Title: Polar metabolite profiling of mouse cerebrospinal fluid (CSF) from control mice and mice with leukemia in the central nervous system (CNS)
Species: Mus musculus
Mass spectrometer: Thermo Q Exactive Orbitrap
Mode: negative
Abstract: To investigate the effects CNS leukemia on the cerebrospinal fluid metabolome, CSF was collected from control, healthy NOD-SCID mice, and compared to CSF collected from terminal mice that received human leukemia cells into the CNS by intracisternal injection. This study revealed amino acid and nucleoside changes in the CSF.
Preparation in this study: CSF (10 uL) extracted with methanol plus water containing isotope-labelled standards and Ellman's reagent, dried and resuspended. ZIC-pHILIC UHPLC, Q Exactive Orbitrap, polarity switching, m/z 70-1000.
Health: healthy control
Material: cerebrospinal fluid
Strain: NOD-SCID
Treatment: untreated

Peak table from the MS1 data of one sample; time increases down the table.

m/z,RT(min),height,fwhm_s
130.023,6.18,6.4e5,8
99.009,6.21,2.3e6,40
166.054,6.21,6.3e5,52
96.970,6.21,6.2e5,21
395.055,6.21,6.1e5,6
246.042,6.21,5.0e5,4
88.107,6.21,4.9e5,8
245.015,6.24,3.7e6,40
277.009,6.24,1.7e6,39
153.992,6.24,1.6e6,11
395.171,6.24,1.5e6,10
217.020,6.24,1.3e6,22
149.046,6.24,6.8e5,10
349.060,6.24,6.2e5,16
795.938,6.24,5.2e5,17
310.977,6.24,4.8e5,6
104.035,6.24,4.4e5,8
203.083,6.26,2.3e6,16
834.904,6.26,6.6e5,6
587.996,6.26,4.5e5,5
269.031,6.26,4.3e5,5
726.996,6.29,9.3e5,14
151.051,6.29,5.1e5,11
229.035,6.29,4.4e5,5
122.025,6.32,7.0e5,56
112.988,6.32,6.6e5,21
257.996,6.32,6.4e5,6
148.044,6.34,2.9e6,17
154.058,6.34,1.9e6,21
761.971,6.34,7.0e5,22
199.991,6.34,4.9e5,10
274.980,6.34,4.0e5,3
253.036,6.34,3.9e5,5
289.038,6.37,2.3e6,15
98.743,6.37,1.8e6,16
153.992,6.37,1.1e6,13
288.041,6.37,4.5e5,23
128.035,6.39,4.9e6,48
159.030,6.39,3.6e6,24
100.040,6.39,2.4e6,59
141.019,6.39,2.2e6,14
88.004,6.39,1.2e6,38
201.088,6.39,1.0e6,24
566.978,6.39,9.6e5,22
555.021,6.39,5.2e5,10
184.025,6.39,4.9e5,6
123.902,6.39,4.7e5,13
170.010,6.39,4.2e5,8
525.009,6.39,4.0e5,6
171.005,6.42,3.1e6,33
288.918,6.42,6.5e5,10
286.919,6.45,1.4e6,64
136.040,6.45,1.2e6,64
556.982,6.45,6.1e5,16
584.977,6.45,4.2e5,16
188.057,6.45,4.1e5,17
458.903,6.47,1.3e6,46
583.016,6.47,1.2e6,22
115.021,6.47,9.9e5,27
110.025,6.47,8.4e5,73
242.079,6.47,5.0e5,8
364.053,6.47,4.9e5,19
245.047,6.47,4.5e5,3
134.046,6.47,3.9e5,19
91.029,6.50,1.1e6,32
834.903,6.50,4.5e5,19
178.072,6.50,4.2e5,19
89.002,6.50,4.1e5,33
198.986,6.50,4.1e5,8
157.062,6.53,1.1e6,14
179.056,6.53,1.0e6,54
359.080,6.53,9.2e5,25
235.046,6.53,9.1e5,26
460.901,6.53,6.1e5,52
197.977,6.53,4.7e5,13
199.025,6.53,4.2e5,45
82.030,6.53,4.2e5,21
161.009,6.55,3.5e6,32
188.045,6.55,2.2e6,22
99.009,6.55,1.5e6,6
217.053,6.55,9.3e5,29
139.051,6.55,8.0e5,19
198.041,6.55,7.1e5,37
203.037,6.55,4.1e5,24
243.032,6.58,2.1e6,27
337.042,6.58,2.0e6,25
89.027,6.58,1.9e6,10
297.883,6.58,5.9e5,47
192.088,6.58,5.4e5,14
189.046,6.58,5.2e5,10
214.053,6.58,4.8e5,24
245.039,6.61,2.5e6,150
163.061,6.61,2.3e6,21
260.046,6.61,2.1e6,32
98.025,6.61,1.1e6,33
287.058,6.61,7.0e5,23
275.058,6.61,6.3e5,22
242.036,6.61,5.4e5,16
185.969,6.61,5.3e5,8
176.057,6.61,4.3e5,13
262.046,6.63,7.8e5,14
394.924,6.63,6.1e5,11
172.025,6.69,2.4e6,33
215.068,6.69,4.5e5,17
222.098,6.69,4.3e5,15
223.083,6.71,4.8e6,17
355.052,6.71,1.4e6,33
490.954,6.71,1.1e6,32
295.885,6.71,7.2e5,52
245.048,6.71,6.0e5,13
146.018,6.71,5.2e5,44
123.902,6.71,5.2e5,37
178.044,6.71,4.9e5,52
217.035,6.71,4.5e5,24
153.031,6.71,4.3e5,35
319.085,6.71,3.9e5,16
229.053,6.73,1.1e6,23
89.027,6.74,9.3e5,8
131.035,6.74,8.4e5,40
224.086,6.74,4.8e5,9
395.995,6.76,5.3e5,3
303.975,6.76,5.2e5,3
395.942,6.76,4.8e5,5
261.980,6.76,4.7e5,3
422.996,6.76,4.4e5,6
427.940,6.76,4.0e5,19
221.067,6.77,8.4e5,17
277.074,6.77,6.8e5,11
229.083,6.77,4.7e5,29
395.073,6.77,4.0e5,8
123.999,6.79,1.8e6,17
152.002,6.79,4.3e5,29
243.062,6.82,2.1e6,17
366.040,6.87,6.4e5,23
393.086,6.87,5.4e5,19
216.023,6.87,4.1e5,24
237.125,6.87,3.9e5,45
155.010,6.92,2.1e6,35
173.001,6.92,6.3e5,11
197.977,6.92,4.1e5,22
101.024,6.98,4.3e6,8
213.982,6.98,8.9e5,52
287.041,7.00,3.2e6,29
365.037,7.00,4.4e6,24
173.001,7.00,7.0e5,13
568.983,7.00,7.0e5,28
173.016,7.00,6.8e5,11
421.064,7.00,5.0e5,22
353.037,7.00,4.0e5,18
270.102,7.03,4.3e5,38
101.024,7.06,4.5e6,5
254.016,7.06,6.9e5,21
288.054,7.08,6.7e5,27
134.046,7.08,5.9e5,32
189.004,7.08,4.2e5,16
201.026,7.11,2.1e6,24
451.074,7.11,7.3e5,20
317.033,7.11,6.0e5,22
306.064,7.13,7.0e5,16
382.966,7.14,1.3e6,24
173.017,7.14,7.9e5,10
411.042,7.14,7.1e5,13
308.051,7.14,6.8e5,10
280.104,7.14,6.0e5,16
435.079,7.14,5.9e5,22
397.026,7.14,5.7e5,23
346.060,7.14,4.1e5,8
174.993,7.14,4.1e5,27
465.089,7.14,3.9e5,10
351.075,7.16,4.8e6,14
279.053,7.16,1.5e6,14
350.078,7.16,1.3e6,11
290.069,7.16,1.2e6,8
334.059,7.16,9.4e5,15
116.072,7.16,3.4e6,21
345.028,7.16,2.5e6,11
430.018,7.16,1.4e6,16
306.053,7.16,1.3e6,15
344.031,7.16,8.1e5,13
148.062,7.16,7.7e5,59
144.067,7.16,7.4e5,11
403.089,7.16,5.8e5,17
178.072,7.16,5.6e5,6
243.099,7.16,4.8e5,24
206.067,7.16,4.8e5,25
337.059,7.16,4.1e5,6
321.028,7.16,3.9e5,8
433.080,7.18,1.2e6,48
327.057,7.19,3.7e6,4
119.035,7.19,2.5e6,54
369.014,7.19,2.3e6,5
173.002,7.19,1.1e6,11
305.069,7.19,8.2e5,5
386.974,7.19,7.8e5,9
464.073,7.19,5.3e5,5
217.003,7.19,5.3e5,18
473.075,7.19,4.6e5,6
322.123,7.19,4.5e5,8
319.085,7.19,4.0e5,5
359.044,7.21,5.8e5,6
